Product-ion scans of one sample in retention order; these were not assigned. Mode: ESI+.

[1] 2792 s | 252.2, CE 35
207.1:100% / 208.1:9% / 175.0:6% / 173.0:3% / 233.1:3%

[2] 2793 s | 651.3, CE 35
619.2:100% / 494.1:56% / 620.2:32% / 495.1:16% / 436.2:11% / 480.1:11% / 462.1:10% / 601.2:8% / 615.2:6% / 437.4:5%

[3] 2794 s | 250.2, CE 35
173.0:100% / 115.0:34% / 117.0:14% / 174.0:10% / 175.0:9% / 101.0:7% / 231.0:5%

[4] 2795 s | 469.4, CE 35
309.3:100% / 453.3:37% / 451.0:25% / 259.1:23% / 426.3:11% / 450.1:11% / 203.1:10% / 451.9:10% / 458.6:8% / 297.2:8%

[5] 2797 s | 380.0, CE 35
312.0:100% / 311.1:59% / 310.0:23% / 313.1:15%

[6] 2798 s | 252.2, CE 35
207.1:100% / 208.2:10% / 175.0:8% / 243.1:4%

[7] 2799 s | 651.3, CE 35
619.2:100% / 494.2:59% / 620.2:28% / 495.2:16% / 436.2:14% / 462.1:12% / 480.0:9% / 601.3:6% / 615.1:5% / 633.2:5%

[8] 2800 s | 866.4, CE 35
752.2:100% / 328.3:31% / 442.2:18% / 576.3:13% / 690.2:13% / 753.2:9% / 848.2:8% / 310.2:4% / 691.3:3%

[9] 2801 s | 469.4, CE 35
309.2:100% / 259.3:29% / 235.3:22% / 244.3:19% / 203.1:17% / 291.2:12% / 433.1:6% / 453.1:6% / 451.0:4% / 445.9:4%

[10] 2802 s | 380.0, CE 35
312.0:100% / 311.0:42% / 310.0:23% / 313.0:9%

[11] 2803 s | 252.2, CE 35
207.1:100% / 208.1:7% / 175.1:6% / 242.9:5%

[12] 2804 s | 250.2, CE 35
173.0:100% / 115.0:30% / 117.0:11% / 174.0:11% / 175.0:7% / 101.0:7% / 231.0:6%

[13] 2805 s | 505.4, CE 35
271.2:100% / 459.1:26% / 487.3:16% / 488.4:13% / 485.8:11% / 486.5:10% / 463.0:9% / 446.5:9% / 460.2:8% / 341.9:8%

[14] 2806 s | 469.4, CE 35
309.1:100% / 235.3:31% / 459.4:21% / 259.1:21% / 452.1:16% / 450.3:14% / 203.0:13% / 291.1:13% / 453.1:13% / 458.6:11%

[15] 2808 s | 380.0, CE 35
311.9:100% / 310.9:41% / 310.0:21% / 313.0:11%

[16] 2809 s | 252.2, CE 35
207.1:100% / 208.1:10% / 175.1:7% / 173.0:4%

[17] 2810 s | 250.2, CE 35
173.0:100% / 115.0:30% / 117.0:11% / 174.0:10% / 175.0:6% / 231.1:5% / 101.0:4%

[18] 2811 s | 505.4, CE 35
271.2:100% / 459.1:38% / 487.0:33% / 485.4:27% / 415.3:18% / 494.9:17% / 488.0:16% / 486.1:16% / 313.1:14% / 496.1:12%

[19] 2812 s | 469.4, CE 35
458.5:100% / 459.4:65% / 235.3:59% / 309.3:31% / 450.1:27% / 451.1:21% / 424.0:21% / 371.5:20% / 452.0:18% / 336.2:17%

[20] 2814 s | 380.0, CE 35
311.9:100% / 310.9:42% / 309.9:18% / 312.9:13%

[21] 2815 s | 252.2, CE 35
207.1:100% / 208.1:9% / 175.1:6%

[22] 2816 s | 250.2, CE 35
173.0:100% / 115.0:29% / 117.1:10% / 174.2:10% / 175.1:7% / 101.0:6% / 230.9:4% / 116.2:4%

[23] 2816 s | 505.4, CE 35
459.3:100% / 271.1:82% / 487.2:79% / 488.4:77% / 418.9:77% / 215.2:62% / 445.0:61% / 485.9:53% / 437.9:49% / 460.2:42%

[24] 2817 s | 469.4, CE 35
235.3:100% / 423.0:68% / 451.2:61% / 450.0:59% / 424.0:53% / 452.1:45% / 422.1:45% / 458.6:40% / 336.0:37% / 459.5:28%

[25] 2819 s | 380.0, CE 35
311.9:100% / 310.9:41% / 310.0:22% / 313.0:10%

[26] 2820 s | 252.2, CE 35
207.1:100% / 208.1:10% / 175.1:6%

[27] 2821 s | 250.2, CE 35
173.0:100% / 115.0:29% / 117.0:10% / 174.0:9% / 174.9:8% / 230.9:5% / 101.0:5%

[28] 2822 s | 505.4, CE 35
271.3:100% / 459.1:53% / 486.2:43% / 487.1:39% / 460.2:33% / 485.2:24% / 494.6:23% / 469.0:21% / 461.2:19% / 495.3:19%

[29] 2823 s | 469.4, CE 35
449.8:100% / 452.1:80% / 235.2:79% / 458.6:75% / 422.9:70% / 450.8:65% / 372.7:53% / 425.1:50% / 380.1:46% / 297.0:45%

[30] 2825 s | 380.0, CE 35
312.0:100% / 311.0:46% / 309.9:19% / 313.0:12%

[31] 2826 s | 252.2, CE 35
207.1:100% / 208.2:9% / 175.1:6%

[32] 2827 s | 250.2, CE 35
173.1:100% / 115.0:33% / 117.1:12% / 174.1:10% / 175.0:9% / 101.1:6% / 231.1:4%

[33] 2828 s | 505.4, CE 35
271.2:100% / 459.2:21% / 486.4:14% / 495.0:12% / 487.4:9% / 489.3:7% / 468.2:7% / 460.0:7% / 418.8:7% / 416.2:5%

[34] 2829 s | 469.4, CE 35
449.9:100% / 235.1:66% / 458.9:65% / 450.8:60% / 425.2:56% / 423.2:49% / 452.2:44% / 379.4:42% / 424.3:40% / 427.0:34%

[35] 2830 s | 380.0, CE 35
312.0:100% / 311.0:41% / 310.0:27% / 312.9:13%

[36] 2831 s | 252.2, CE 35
207.1:100% / 208.1:11% / 175.0:6% / 195.1:3% / 174.0:3%

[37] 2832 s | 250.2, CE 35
173.0:100% / 115.0:36% / 117.0:14% / 174.0:13% / 175.1:7% / 231.0:5% / 101.1:5%

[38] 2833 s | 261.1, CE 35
261.2:100% / 98.1:74% / 242.1:29% / 218.9:21% / 204.3:14% / 243.3:8% / 244.2:7% / 126.0:7% / 140.1:6% / 220.9:6%

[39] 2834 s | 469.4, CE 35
235.2:100% / 450.2:62% / 425.1:43% / 451.1:42% / 423.4:35% / 433.1:27% / 452.0:26% / 408.8:23% / 459.3:22% / 427.8:21%

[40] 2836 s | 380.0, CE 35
311.9:100% / 311.0:46% / 310.0:25% / 312.9:13%

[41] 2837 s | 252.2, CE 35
207.1:100% / 208.1:8% / 175.2:6% / 174.2:3%

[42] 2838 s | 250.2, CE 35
173.0:100% / 115.0:32% / 117.0:15% / 174.1:11% / 175.0:6% / 101.0:6% / 231.0:6% / 116.2:3%

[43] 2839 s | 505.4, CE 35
271.3:100% / 459.1:35% / 487.2:30% / 460.1:29% / 486.1:27% / 496.4:20% / 488.2:16% / 445.3:15% / 427.3:13% / 415.3:13%

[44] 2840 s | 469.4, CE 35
458.9:100% / 235.2:78% / 423.0:74% / 451.2:70% / 452.2:57% / 425.1:57% / 450.4:57% / 426.8:45% / 449.5:45% / 424.1:43%

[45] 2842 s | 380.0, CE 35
312.0:100% / 311.1:52% / 310.0:30% / 313.1:12%

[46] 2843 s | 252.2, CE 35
207.1:100% / 208.1:8% / 175.2:5% / 195.2:3%

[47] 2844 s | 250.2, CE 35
173.0:100% / 115.0:31% / 117.1:12% / 174.1:11% / 175.0:7% / 101.0:5% / 230.9:5%

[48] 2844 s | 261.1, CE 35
261.2:100% / 98.0:92% / 242.1:30% / 218.9:17% / 243.1:12% / 204.2:10% / 240.0:10% / 162.0:9% / 216.2:8% / 215.1:7%

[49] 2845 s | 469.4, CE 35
451.0:100% / 425.0:93% / 449.9:88% / 235.2:78% / 458.6:68% / 452.0:66% / 424.1:66% / 423.1:64% / 459.3:61% / 448.6:55%

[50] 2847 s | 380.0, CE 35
311.9:100% / 310.9:40% / 309.9:14% / 313.0:12%

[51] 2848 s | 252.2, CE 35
207.1:100% / 175.1:7% / 208.2:7%

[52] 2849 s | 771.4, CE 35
329.1:100% / 311.1:47% / 753.0:31% / 577.0:26% / 734.9:21% / 559.0:19% / 347.1:16% / 293.2:13% / 595.0:12% / 738.2:10%

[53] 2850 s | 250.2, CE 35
173.0:100% / 115.0:32% / 117.1:12% / 175.0:8% / 174.1:8% / 230.9:4% / 101.1:4%

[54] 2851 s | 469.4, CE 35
235.2:100% / 451.0:81% / 289.1:42% / 458.5:35% / 452.1:33% / 459.4:29% / 425.1:29% / 427.1:27% / 450.2:27% / 423.1:23%

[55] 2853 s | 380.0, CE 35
311.9:100% / 310.9:42% / 309.9:17% / 312.9:11%

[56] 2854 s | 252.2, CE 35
207.1:100% / 208.2:8% / 175.0:5%

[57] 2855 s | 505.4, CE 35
329.2:100% / 330.2:16% / 271.2:14% / 427.3:12% / 325.1:9% / 459.1:8% / 480.1:8% / 343.2:8% / 494.7:8% / 460.2:8%

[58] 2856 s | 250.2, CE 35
173.0:100% / 115.0:30% / 117.1:10% / 175.0:8% / 174.1:8% / 101.0:6% / 230.9:5% / 116.1:3%

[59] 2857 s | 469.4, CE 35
235.2:100% / 450.1:65% / 451.1:55% / 393.0:40% / 458.8:39% / 452.1:39% / 381.4:38% / 427.2:32% / 423.2:28% / 297.2:27%

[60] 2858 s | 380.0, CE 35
312.0:100% / 311.0:43% / 309.9:29% / 312.9:12%

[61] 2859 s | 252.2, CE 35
207.0:100% / 208.1:7% / 175.2:6% / 174.3:4%

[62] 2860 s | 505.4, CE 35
329.1:100% / 271.2:57% / 330.1:19% / 495.2:8% / 459.2:8% / 416.5:6% / 485.3:5% / 343.0:5% / 480.4:5% / 486.3:5%

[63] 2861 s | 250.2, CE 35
173.0:100% / 115.0:32% / 174.0:13% / 117.2:12% / 175.0:7% / 100.9:6% / 230.9:6%

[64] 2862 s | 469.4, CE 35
235.2:100% / 450.2:99% / 451.2:38% / 427.1:34% / 459.1:33% / 425.3:33% / 452.2:32% / 421.6:26% / 297.0:21% / 426.5:20%

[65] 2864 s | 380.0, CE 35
311.9:100% / 310.9:45% / 309.9:15% / 312.9:13%

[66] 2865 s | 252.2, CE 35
207.1:100% / 208.1:7% / 175.0:6%

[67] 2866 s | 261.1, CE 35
261.1:100% / 98.1:69% / 243.1:19% / 242.0:17% / 219.0:14% / 244.2:11% / 204.1:9% / 215.2:9% / 232.2:8% / 220.0:8%

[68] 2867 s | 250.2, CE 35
173.0:100% / 114.9:32% / 117.0:12% / 174.1:9% / 175.1:6% / 101.0:5% / 231.0:5%

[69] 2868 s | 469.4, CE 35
450.2:100% / 451.2:37% / 235.2:33% / 425.0:31% / 452.2:26% / 424.1:18% / 422.2:18% / 307.1:17% / 426.9:16% / 458.6:16%

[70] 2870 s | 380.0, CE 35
311.9:100% / 311.0:40% / 310.1:22% / 312.9:13%

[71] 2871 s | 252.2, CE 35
207.1:100% / 208.2:10% / 175.2:8%

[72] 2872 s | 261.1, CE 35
261.1:100% / 98.1:58% / 242.1:21% / 218.9:17% / 140.2:15% / 220.0:14% / 244.1:11% / 204.2:11% / 220.9:8% / 215.0:8%

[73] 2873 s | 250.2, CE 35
173.0:100% / 115.0:31% / 117.0:11% / 174.0:10% / 175.0:8% / 101.0:6% / 231.0:5%

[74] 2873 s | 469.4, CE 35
460.3:100% / 235.2:96% / 450.1:72% / 459.0:61% / 451.9:60% / 382.2:47% / 303.1:44% / 427.3:41% / 393.0:40% / 307.1:38%

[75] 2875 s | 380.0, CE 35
311.9:100% / 311.0:38% / 309.9:25% / 312.9:14%

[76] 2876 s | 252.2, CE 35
207.0:100% / 208.0:11% / 175.0:8% / 174.1:3%

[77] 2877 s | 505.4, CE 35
480.9:100% / 271.4:87% / 487.3:82% / 486.4:63% / 416.3:59% / 417.3:56% / 459.2:49% / 495.1:49% / 461.1:47% / 481.9:45%

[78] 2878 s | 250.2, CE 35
173.0:100% / 115.0:32% / 174.0:13% / 116.9:11% / 175.0:7% / 101.1:6% / 231.0:6%

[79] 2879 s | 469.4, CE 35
235.3:100% / 452.2:46% / 459.8:40% / 453.4:38% / 429.0:34% / 423.3:31% / 450.1:29% / 425.1:27% / 421.5:26% / 427.0:25%

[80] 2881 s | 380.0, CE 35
312.0:100% / 311.0:42% / 310.0:20% / 313.0:10%

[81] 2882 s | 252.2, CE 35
207.1:100% / 208.2:9% / 175.1:6% / 195.1:5%

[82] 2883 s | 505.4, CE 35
271.3:100% / 481.0:46% / 416.3:38% / 487.4:28% / 459.2:27% / 495.2:24% / 486.4:21% / 461.5:21% / 496.2:20% / 417.1:16%

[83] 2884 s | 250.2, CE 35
173.0:100% / 115.0:30% / 117.0:13% / 174.0:9% / 175.0:7% / 101.0:6% / 231.0:5%

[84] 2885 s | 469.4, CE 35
235.2:100% / 450.2:41% / 451.2:41% / 309.2:30% / 453.1:26% / 426.3:25% / 446.5:24% / 427.1:24% / 425.1:24% / 443.6:22%

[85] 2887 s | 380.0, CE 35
311.9:100% / 310.9:41% / 309.9:19% / 312.9:13%

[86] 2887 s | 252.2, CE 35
207.1:100% / 208.2:6% / 175.2:5% / 174.3:4%

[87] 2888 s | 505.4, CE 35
271.2:100% / 343.2:78% / 487.1:41% / 495.2:39% / 325.2:37% / 416.2:35% / 342.1:31% / 486.1:30% / 459.5:26% / 385.2:25%

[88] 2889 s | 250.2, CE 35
173.0:100% / 115.0:33% / 116.9:13% / 174.1:9% / 174.9:8% / 101.1:6% / 230.9:5%

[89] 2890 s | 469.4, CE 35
235.3:100% / 451.2:49% / 450.1:28% / 452.2:23% / 425.2:20% / 309.4:18% / 426.4:18% / 433.2:15% / 453.3:15% / 427.2:14%

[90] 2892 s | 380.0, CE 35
311.9:100% / 310.9:41% / 309.9:21% / 312.9:13%

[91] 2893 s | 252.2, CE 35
207.1:100% / 208.1:6% / 174.3:5% / 175.1:5%

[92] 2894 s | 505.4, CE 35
343.1:100% / 271.3:51% / 342.1:43% / 459.1:35% / 325.3:32% / 487.1:30% / 344.2:17% / 485.8:16% / 481.0:15% / 257.1:15%

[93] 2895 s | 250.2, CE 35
173.0:100% / 115.0:32% / 174.0:13% / 117.0:10% / 175.0:8% / 230.9:6% / 101.0:6% / 116.3:4%

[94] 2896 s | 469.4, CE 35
450.2:100% / 235.2:84% / 451.2:52% / 427.0:43% / 429.0:41% / 425.2:35% / 421.9:27% / 452.1:26% / 422.9:23% / 315.2:23%

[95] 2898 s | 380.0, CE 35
311.9:100% / 310.9:42% / 310.0:19% / 312.9:13%

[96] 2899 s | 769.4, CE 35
345.0:100% / 574.9:62% / 327.1:43% / 593.1:43% / 750.9:35% / 557.0:33% / 309.2:24% / 424.9:18% / 733.0:16% / 291.2:13%

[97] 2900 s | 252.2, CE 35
207.1:100% / 208.1:10% / 175.0:6% / 173.3:4%

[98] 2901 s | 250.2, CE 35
173.0:100% / 115.0:31% / 117.1:12% / 174.0:9% / 174.9:8% / 231.0:5% / 101.0:4%

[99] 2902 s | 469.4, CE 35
235.3:100% / 450.1:61% / 423.2:46% / 427.0:45% / 458.8:37% / 386.8:37% / 451.3:35% / 429.2:33% / 459.9:31% / 425.2:28%

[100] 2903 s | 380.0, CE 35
312.0:100% / 311.0:41% / 310.0:13% / 313.0:11%

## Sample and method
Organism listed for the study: Lotus japonicus
Mass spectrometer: LTQ-FT (Thermo Fisher Scientific)
Sample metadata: tissue: leaf; organism: Lotus japonicus; ecotype: B-129
Study: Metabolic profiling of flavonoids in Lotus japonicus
